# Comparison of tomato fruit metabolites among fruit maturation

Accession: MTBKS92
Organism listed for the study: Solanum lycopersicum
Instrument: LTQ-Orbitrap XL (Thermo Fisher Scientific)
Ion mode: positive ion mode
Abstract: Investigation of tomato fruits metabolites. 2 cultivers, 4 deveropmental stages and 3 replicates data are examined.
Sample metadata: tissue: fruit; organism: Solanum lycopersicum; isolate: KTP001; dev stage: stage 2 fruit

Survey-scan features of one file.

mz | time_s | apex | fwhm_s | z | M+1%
578.154 | 13 | 3.5e4 | 13 | - | -
578.200 | 13 | 3.5e4 | 9 | - | -
199.197 | 23 | 5.2e4 | 13 | - | -
327.062 | 25 | 5.3e4 | 11 | - | -
199.181 | 29 | 6.5e4 | 40 | - | -
123.040 | 42 | 2.3e5 | 8 | - | -
199.194 | 42 | 1.8e5 | 5 | - | -
578.200 | 42 | 7.5e4 | 9 | - | -
578.543 | 42 | 4.3e4 | 8 | - | -
200.938 | 43 | 2.5e5 | 5 | - | -
261.031 | 43 | 2.3e5 | 5 | 1 | 20
327.067 | 43 | 2.1e5 | 6 | - | -
231.035 | 43 | 2.1e5 | 5 | - | -
130.040 | 43 | 2.0e5 | 5 | - | -
187.082 | 43 | 2.0e5 | 6 | - | -
218.984 | 43 | 1.9e5 | 5 | - | -
578.414 | 43 | 1.7e5 | 8 | - | -
152.032 | 43 | 1.7e5 | 6 | - | -
255.939 | 43 | 1.6e5 | 5 | - | -
129.979 | 43 | 1.6e5 | 5 | - | -
257.977 | 43 | 1.5e5 | 5 | - | -
112.112 | 43 | 1.4e5 | 8 | - | -
113.532 | 43 | 1.4e5 | 5 | - | -
143.997 | 43 | 1.4e5 | 8 | - | -
189.097 | 43 | 1.3e5 | 5 | - | -
298.940 | 43 | 1.2e5 | 5 | - | -
228.968 | 43 | 1.1e5 | 5 | - | -
578.315 | 43 | 1.1e5 | 6 | - | -
578.328 | 43 | 1.1e5 | 5 | - | -
578.474 | 43 | 1.1e5 | 6 | - | -
160.993 | 43 | 1.1e5 | 5 | - | -
578.233 | 43 | 9.3e4 | 9 | - | -
197.041 | 43 | 9.1e4 | 6 | - | -
314.954 | 43 | 8.4e4 | 5 | - | -
255.944 | 43 | 8.4e4 | 5 | - | -
578.524 | 43 | 8.2e4 | 5 | - | -
124.024 | 43 | 7.9e4 | 5 | - | -
130.526 | 43 | 7.0e4 | 5 | - | -
327.076 | 43 | 6.2e4 | 10 | - | -
190.024 | 43 | 5.5e4 | 8 | - | -
254.942 | 43 | 5.5e4 | 5 | - | -
199.274 | 43 | 5.1e4 | 13 | - | -
255.071 | 43 | 4.9e4 | 5 | - | -
198.414 | 43 | 4.9e4 | 10 | - | -
140.962 | 43 | 4.8e4 | 6 | - | -
190.016 | 43 | 4.5e4 | 5 | - | -
199.192 | 45 | 2.5e5 | 5 | - | -
190.054 | 45 | 1.4e5 | 8 | - | -
190.049 | 45 | 1.4e5 | 27 | - | -
234.181 | 45 | 1.3e5 | 8 | - | -
190.067 | 45 | 1.3e5 | 13 | - | -
190.045 | 45 | 1.3e5 | 27 | - | -
190.042 | 45 | 1.2e5 | 8 | - | -
578.434 | 45 | 1.2e5 | 4 | - | -
148.976 | 45 | 1.2e5 | 5 | - | -
143.050 | 45 | 1.2e5 | 6 | - | -
190.071 | 45 | 1.2e5 | 12 | - | -
190.034 | 45 | 1.2e5 | 8 | - | -
190.078 | 45 | 1.1e5 | 8 | - | -
190.081 | 45 | 9.9e4 | 28 | - | -
122.532 | 45 | 9.7e4 | 5 | - | -
190.038 | 45 | 9.5e4 | 8 | - | -
174.025 | 45 | 9.5e4 | 6 | - | -
190.030 | 45 | 9.1e4 | 8 | - | -
578.341 | 45 | 8.9e4 | 20 | - | -
190.086 | 45 | 8.7e4 | 9 | - | -
190.091 | 45 | 8.2e4 | 13 | - | -
190.095 | 45 | 7.0e4 | 8 | - | -
142.035 | 45 | 6.7e4 | 5 | - | -
198.402 | 45 | 6.6e4 | 26 | - | -
190.020 | 45 | 6.5e4 | 6 | - | -
578.491 | 45 | 5.5e4 | 5 | - | -
793.622 | 45 | 5.2e4 | 20 | - | -
796.761 | 45 | 4.8e4 | 19 | - | -
110.071 | 46 | 1.2e5 | 4 | - | -
578.283 | 46 | 6.5e4 | 9 | - | -
225.052 | 47 | 7.1e4 | 5 | - | -
429.240 | 49 | 1.3e5 | 7 | - | -
267.099 | 49 | 3.4e4 | 5 | - | -
194.033 | 50 | 1.8e5 | 5 | - | -
383.104 | 51 | 1.1e5 | 5 | - | -
266.160 | 51 | 5.2e4 | 5 | - | -
578.375 | 52 | 2.1e5 | 12 | - | -
327.061 | 52 | 2.0e5 | 14 | - | -
265.112 | 52 | 1.8e5 | 5 | - | -
190.042 | 52 | 1.4e5 | 15 | - | -
105.068 | 52 | 1.4e5 | 5 | - | -
190.053 | 52 | 1.3e5 | 17 | - | -
578.434 | 52 | 1.3e5 | 6 | - | -
578.362 | 52 | 1.2e5 | 15 | - | -
546.597 | 52 | 1.0e5 | 8 | - | -
472.247 | 52 | 9.8e4 | 13 | - | -
680.035 | 52 | 8.5e4 | 16 | - | -
190.025 | 52 | 8.2e4 | 13 | - | -
578.452 | 52 | 8.0e4 | 6 | - | -
457.025 | 52 | 7.3e4 | 19 | - | -
198.408 | 52 | 6.8e4 | 23 | - | -
346.957 | 52 | 6.5e4 | 17 | - | -
199.210 | 52 | 6.4e4 | 14 | - | -
658.117 | 52 | 5.7e4 | 8 | - | -
190.102 | 52 | 5.5e4 | 11 | - | -
578.190 | 52 | 4.4e4 | 9 | - | -
199.168 | 52 | 3.9e4 | 32 | - | -
190.011 | 52 | 3.7e4 | 7 | - | -
199.191 | 53 | 2.5e5 | 13 | - | -
249.037 | 53 | 2.0e5 | 7 | - | -
192.055 | 53 | 1.7e5 | 7 | - | -
190.069 | 53 | 1.4e5 | 28 | - | -
179.129 | 53 | 8.8e4 | 6 | - | -
198.406 | 53 | 8.0e4 | 22 | - | -
578.275 | 53 | 7.0e4 | 14 | - | -
578.262 | 53 | 6.8e4 | 19 | - | -
199.272 | 53 | 4.8e4 | 13 | - | -
578.166 | 53 | 4.5e4 | 8 | - | -
199.200 | 53 | 3.2e4 | 19 | - | -
266.123 | 55 | 2.4e5 | 6 | - | -
289.092 | 55 | 2.2e5 | 20 | - | -
129.066 | 55 | 2.0e5 | 6 | - | -
293.063 | 55 | 1.8e5 | 5 | - | -
176.103 | 55 | 1.7e5 | 13 | - | -
307.042 | 55 | 1.7e5 | 5 | - | -
475.177 | 55 | 1.6e5 | 7 | - | -
157.061 | 55 | 1.5e5 | 3 | - | -
260.053 | 55 | 1.5e5 | 5 | - | -
159.076 | 55 | 1.4e5 | 11 | - | -
190.057 | 55 | 1.4e5 | 28 | - | -
489.193 | 55 | 1.4e5 | 6 | - | -
201.016 | 55 | 1.1e5 | 6 | - | -
448.166 | 55 | 1.1e5 | 5 | - | -
578.137 | 55 | 3.4e4 | 9 | - | -
160.097 | 56 | 2.4e5 | 6 | - | -
332.134 | 56 | 2.4e5 | 5 | - | -
217.130 | 56 | 2.3e5 | 3 | - | -
204.087 | 56 | 2.1e5 | 6 | - | -
114.091 | 56 | 2.0e5 | 3 | - | -
330.118 | 56 | 2.0e5 | 3 | - | -
187.108 | 56 | 2.0e5 | 3 | - | -
298.150 | 56 | 1.9e5 | 3 | - | -
119.016 | 56 | 1.9e5 | 5 | - | -
351.069 | 56 | 1.8e5 | 6 | - | -
282.120 | 56 | 1.7e5 | 3 | - | -
144.066 | 56 | 1.6e5 | 5 | - | -
276.119 | 56 | 1.5e5 | 5 | - | -
377.048 | 56 | 1.5e5 | 5 | - | -
190.065 | 56 | 1.3e5 | 27 | - | -
190.060 | 56 | 1.3e5 | 19 | - | -
154.086 | 56 | 1.2e5 | 5 | - | -
337.089 | 56 | 1.2e5 | 3 | - | -
190.073 | 56 | 1.1e5 | 31 | - | -
168.066 | 56 | 1.1e5 | 3 | - | -
190.037 | 56 | 1.1e5 | 23 | - | -
159.051 | 56 | 9.7e4 | 5 | - | -
578.487 | 56 | 9.1e4 | 8 | - | -
136.062 | 56 | 7.5e4 | 8 | - | -
578.217 | 56 | 7.5e4 | 15 | 3 | 62
259.081 | 56 | 7.1e4 | 19 | - | -
109.028 | 56 | 7.0e4 | 8 | - | -
271.081 | 56 | 6.1e4 | 11 | - | -
199.109 | 56 | 6.0e4 | 19 | - | -
158.081 | 56 | 5.6e4 | 3 | - | -
578.054 | 56 | 5.5e4 | 11 | 2 | 85
513.122 | 56 | 5.2e4 | 8 | - | -
199.204 | 56 | 4.2e4 | 32 | - | -
189.997 | 56 | 3.4e4 | 11 | - | -
190.007 | 56 | 3.2e4 | 8 | - | -
174.076 | 57 | 2.2e5 | 5 | - | -
346.047 | 57 | 2.2e5 | 11 | - | -
327.070 | 57 | 1.7e5 | 8 | - | -
162.076 | 57 | 1.6e5 | 6 | - | -
195.088 | 57 | 1.5e5 | 6 | - | -
393.043 | 57 | 1.3e5 | 6 | - | -
202.180 | 57 | 1.3e5 | 6 | - | -
284.099 | 57 | 1.2e5 | 5 | - | -
128.071 | 57 | 1.2e5 | 7 | - | -
126.091 | 57 | 1.1e5 | 5 | - | -
578.175 | 57 | 1.0e5 | 13 | - | -
263.087 | 57 | 9.9e4 | 3 | - | -
118.090 | 57 | 9.6e4 | 3 | - | -
101.060 | 57 | 8.7e4 | 5 | - | -
578.496 | 57 | 8.3e4 | 8 | - | -
473.105 | 57 | 8.1e4 | 7 | - | -
190.088 | 57 | 7.9e4 | 27 | - | -
296.097 | 57 | 7.8e4 | 8 | - | -
342.140 | 57 | 7.7e4 | 7 | - | -
578.353 | 57 | 7.0e4 | 26 | - | -
223.118 | 57 | 6.7e4 | 11 | - | -
172.061 | 57 | 6.7e4 | 9 | - | -
190.098 | 57 | 4.8e4 | 28 | - | -
198.410 | 57 | 4.7e4 | 16 | - | -
199.207 | 57 | 4.7e4 | 19 | - | -
190.014 | 57 | 4.4e4 | 16 | - | -
142.086 | 57 | 4.2e4 | 8 | - | -
190.106 | 57 | 3.8e4 | 16 | - | -
199.172 | 57 | 3.7e4 | 11 | - | -
190.119 | 57 | 3.5e4 | 13 | - | -
147.073 | 58 | 2.5e5 | 9 | - | -
121.065 | 58 | 2.2e5 | 6 | - | -
327.065 | 58 | 1.7e5 | 13 | - | -
199.189 | 58 | 1.7e5 | 24 | - | -
146.081 | 58 | 1.4e5 | 31 | - | -
138.091 | 58 | 1.3e5 | 5 | - | -
104.053 | 58 | 1.3e5 | 9 | - | -
374.108 | 58 | 1.1e5 | 5 | - | -
326.072 | 58 | 1.1e5 | 9 | - | -
147.070 | 58 | 9.8e4 | 10 | - | -
578.437 | 58 | 9.6e4 | 9 | - | -
578.474 | 58 | 7.1e4 | 17 | - | -
147.069 | 58 | 6.2e4 | 11 | - | -
457.017 | 58 | 5.7e4 | 14 | - | -
658.106 | 58 | 5.6e4 | 14 | - | -
181.071 | 58 | 5.0e4 | 27 | - | -
355.087 | 58 | 4.8e4 | 7 | - | -
578.400 | 59 | 1.0e5 | 7 | - | -
498.929 | 59 | 9.6e4 | 9 | - | -
135.048 | 59 | 9.0e4 | 13 | - | -
524.197 | 59 | 8.9e4 | 6 | - | -
123.044 | 59 | 8.0e4 | 6 | - | -
578.331 | 59 | 7.6e4 | 14 | - | -
803.090 | 59 | 7.1e4 | 10 | - | -
152.057 | 59 | 5.7e4 | 5 | - | -
335.771 | 59 | 4.1e4 | 16 | - | -
148.073 | 60 | 1.5e5 | 13 | - | -
327.082 | 60 | 1.2e5 | 8 | - | -
690.956 | 60 | 1.2e5 | 5 | - | -
599.058 | 60 | 9.7e4 | 13 | - | -
557.120 | 60 | 9.4e4 | 15 | - | -
230.973 | 60 | 7.9e4 | 10 | - | -
231.008 | 60 | 6.7e4 | 9 | - | -
229.155 | 60 | 6.3e4 | 7 | - | -
793.613 | 60 | 4.0e4 | 20 | - | -
395.067 | 61 | 2.5e5 | 14 | 1 | 11
575.130 | 61 | 1.3e5 | 13 | 1 | 18
332.074 | 61 | 9.6e4 | 6 | - | -
841.046 | 61 | 6.7e4 | 9 | - | -
444.986 | 61 | 6.1e4 | 10 | - | -
103.058 | 61 | 5.3e4 | 13 | - | -
500.927 | 61 | 4.9e4 | 6 | - | -
304.150 | 61 | 4.2e4 | 15 | - | -
298.993 | 61 | 3.7e4 | 13 | - | -
767.158 | 61 | 3.3e4 | 10 | - | -
637.014 | 61 | 3.2e4 | 6 | - | -
915.224 | 61 | 3.1e4 | 7 | - | -
407.031 | 63 | 1.7e5 | 14 | - | -
578.208 | 63 | 4.9e4 | 14 | 3 | 154
335.074 | 63 | 4.2e4 | 12 | - | -
282.087 | 63 | 3.6e4 | 12 | - | -
199.269 | 63 | 3.2e4 | 9 | - | -
366.914 | 63 | 3.2e4 | 8 | - | -
199.186 | 64 | 1.4e5 | 17 | - | -
199.181 | 64 | 6.9e4 | 23 | - | -
284.018 | 64 | 4.8e4 | 13 | - | -
411.053 | 64 | 3.4e4 | 8 | - | -
195.088 | 65 | 2.2e5 | 8 | 1 | 13
326.116 | 65 | 1.2e5 | 19 | - | -
133.099 | 65 | 4.7e4 | 5 | - | -
474.218 | 66 | 1.1e5 | 11 | 1 | 30
619.044 | 66 | 9.3e4 | 11 | 1 | 22
552.177 | 66 | 6.6e4 | 14 | - | -
122.537 | 66 | 5.4e4 | 13 | - | -
505.176 | 66 | 4.3e4 | 12 | - | -
261.037 | 66 | 4.2e4 | 20 | - | -
591.108 | 66 | 3.7e4 | 12 | - | -
134.106 | 66 | 3.6e4 | 7 | - | -
176.092 | 67 | 9.2e4 | 23 | - | -
603.072 | 67 | 7.2e4 | 13 | - | -
307.102 | 67 | 6.7e4 | 20 | - | -
296.058 | 67 | 5.7e4 | 13 | - | -
589.087 | 67 | 4.6e4 | 16 | - | -
427.017 | 68 | 1.7e5 | 14 | - | -
522.203 | 68 | 1.0e5 | 14 | - | -
132.099 | 68 | 8.1e4 | 7 | - | -
302.039 | 68 | 7.1e4 | 16 | - | -
226.011 | 68 | 5.0e4 | 8 | - | -
206.026 | 68 | 3.4e4 | 10 | - | -
290.076 | 68 | 3.3e4 | 7 | - | -
137.096 | 68 | 3.2e4 | 21 | - | -
607.080 | 70 | 7.5e4 | 10 | - | -
337.061 | 70 | 6.2e4 | 13 | - | -
175.060 | 70 | 4.7e4 | 10 | - | -
199.101 | 70 | 4.7e4 | 13 | - | -
351.014 | 70 | 3.9e4 | 7 | - | -
282.021 | 70 | 3.5e4 | 21 | - | -
397.056 | 71 | 7.8e4 | 8 | - | -
325.043 | 71 | 6.3e4 | 9 | - | -
369.011 | 71 | 5.1e4 | 8 | - | -
589.070 | 71 | 4.5e4 | 10 | - | -
129.055 | 71 | 4.2e4 | 29 | - | -
578.596 | 71 | 3.9e4 | 10 | - | -
411.045 | 71 | 3.5e4 | 11 | - | -
322.113 | 72 | 4.3e4 | 8 | - | -
141.018 | 73 | 2.1e5 | 7 | - | -
141.959 | 73 | 6.3e4 | 6 | - | -
126.055 | 73 | 5.4e4 | 37 | - | -
111.044 | 73 | 4.6e4 | 26 | - | -
200.044 | 73 | 4.1e4 | 8 | - | -
254.102 | 73 | 3.8e4 | 26 | - | -
139.075 | 73 | 3.5e4 | 15 | - | -
204.123 | 73 | 3.2e4 | 18 | - | -
109.101 | 75 | 3.6e4 | 16 | - | -
662.214 | 75 | 3.5e4 | 10 | - | -
423.017 | 76 | 1.5e5 | 13 | - | -
103.112 | 76 | 1.5e5 | 325 | - | -
244.093 | 76 | 8.3e4 | 5 | - | -
148.043 | 77 | 2.4e5 | 5 | - | -
104.053 | 77 | 1.8e5 | 6 | - | -
664.116 | 77 | 1.6e5 | 5 | - | -
172.061 | 77 | 1.5e5 | 5 | - | -
162.022 | 77 | 1.5e5 | 5 | - | -
372.114 | 77 | 1.5e5 | 8 | - | -
263.087 | 77 | 1.4e5 | 5 | - | -
112.051 | 77 | 1.4e5 | 6 | - | -
233.059 | 77 | 1.4e5 | 4 | - | -
111.008 | 77 | 1.3e5 | 4 | - | -
130.022 | 77 | 1.1e5 | 4 | - | -
324.050 | 77 | 1.1e5 | 4 | - | -
238.092 | 77 | 1.1e5 | 6 | - | -
578.578 | 77 | 8.4e4 | 9 | - | -
152.054 | 77 | 8.2e4 | 6 | - | -
309.088 | 77 | 7.7e4 | 7 | - | -
136.062 | 77 | 7.2e4 | 6 | - | -
123.055 | 77 | 6.5e4 | 13 | - | -
339.092 | 77 | 5.3e4 | 5 | - | -
337.076 | 77 | 5.1e4 | 6 | - | -
482.108 | 77 | 5.1e4 | 5 | - | -
578.770 | 77 | 4.3e4 | 18 | - | -
160.060 | 77 | 4.3e4 | 5 | - | -
126.091 | 77 | 3.8e4 | 4 | - | -
393.045 | 77 | 3.4e4 | 6 | - | -
349.067 | 77 | 3.3e4 | 6 | - | -
162.076 | 78 | 1.9e5 | 6 | - | -
364.065 | 78 | 1.8e5 | 5 | - | -
154.086 | 78 | 1.4e5 | 4 | - | -
256.129 | 78 | 1.1e5 | 5 | - | -
332.134 | 78 | 1.1e5 | 5 | - | -
137.060 | 78 | 9.7e4 | 5 | - | -
321.093 | 78 | 8.9e4 | 6 | - | -
594.115 | 78 | 8.2e4 | 6 | - | -
152.071 | 78 | 7.7e4 | 6 | - | -
152.057 | 78 | 7.5e4 | 9 | - | -
211.058 | 78 | 6.8e4 | 6 | - | -
230.985 | 78 | 5.6e4 | 6 | - | -
578.631 | 78 | 5.5e4 | 20 | - | -
274.092 | 78 | 4.5e4 | 10 | - | -
470.144 | 78 | 4.5e4 | 6 | - | -
117.055 | 78 | 4.3e4 | 34 | - | -
233.992 | 78 | 3.9e4 | 6 | - | -
123.047 | 78 | 3.4e4 | 9 | - | -
786.142 | 78 | 3.2e4 | 6 | - | -
202.180 | 80 | 1.8e5 | 6 | - | -
407.031 | 80 | 1.7e5 | 14 | - | -
599.058 | 80 | 1.4e5 | 11 | - | -
188.092 | 80 | 1.4e5 | 10 | - | -
308.021 | 80 | 1.3e5 | 9 | - | -
199.193 | 80 | 1.1e5 | 5 | - | -
578.652 | 80 | 6.1e4 | 15 | - | -
578.692 | 80 | 5.0e4 | 11 | - | -
164.074 | 80 | 4.9e4 | 5 | - | -
113.060 | 80 | 4.6e4 | 21 | - | -
437.972 | 80 | 3.6e4 | 6 | - | -
615.035 | 81 | 1.5e5 | 8 | 1 | 19
173.140 | 81 | 1.1e5 | 4 | - | -
212.008 | 81 | 6.6e4 | 14 | - | -
178.036 | 81 | 4.6e4 | 11 | - | -
238.071 | 81 | 4.6e4 | 24 | - | -
807.062 | 81 | 4.6e4 | 8 | - | -
229.143 | 81 | 3.2e4 | 41 | - | -
245.077 | 82 | 2.0e5 | 6 | - | -
113.035 | 82 | 2.0e5 | 6 | - | -
284.134 | 82 | 1.3e5 | 6 | - | -
381.079 | 82 | 8.8e4 | 8 | - | -
314.145 | 82 | 6.0e4 | 6 | - | -
578.302 | 82 | 5.3e4 | 6 | 2 | 95
578.450 | 82 | 4.1e4 | 41 | - | -
287.980 | 84 | 7.8e4 | 29 | - | -
199.180 | 84 | 7.1e4 | 9 | - | -
322.107 | 84 | 6.9e4 | 9 | - | -
166.072 | 84 | 6.4e4 | 6 | - | -
305.063 | 84 | 6.3e4 | 5 | - | -
460.973 | 84 | 5.9e4 | 5 | - | -
105.055 | 84 | 5.3e4 | 5 | - | -
423.008 | 84 | 5.2e4 | 12 | - | -
578.287 | 84 | 4.9e4 | 8 | - | -
395.067 | 84 | 4.8e4 | 23 | - | -
578.234 | 84 | 4.8e4 | 22 | - | -
158.045 | 84 | 4.6e4 | 10 | - | -
578.361 | 84 | 4.1e4 | 28 | - | -
176.055 | 85 | 1.5e5 | 6 | - | -
327.064 | 85 | 1.0e5 | 7 | - | -
398.202 | 85 | 9.6e4 | 5 | - | -
268.946 | 85 | 9.1e4 | 11 | - | -
578.490 | 85 | 7.3e4 | 30 | - | -
221.092 | 85 | 5.2e4 | 9 | - | -
603.072 | 85 | 4.9e4 | 16 | - | -
318.191 | 85 | 3.9e4 | 43 | - | -
376.233 | 85 | 3.7e4 | 14 | - | -
578.428 | 85 | 3.3e4 | 12 | - | -
428.213 | 85 | 3.2e4 | 10 | - | -
133.099 | 86 | 1.6e5 | 12 | - | -
474.218 | 86 | 1.6e5 | 12 | - | -
199.190 | 86 | 1.3e5 | 11 | - | -
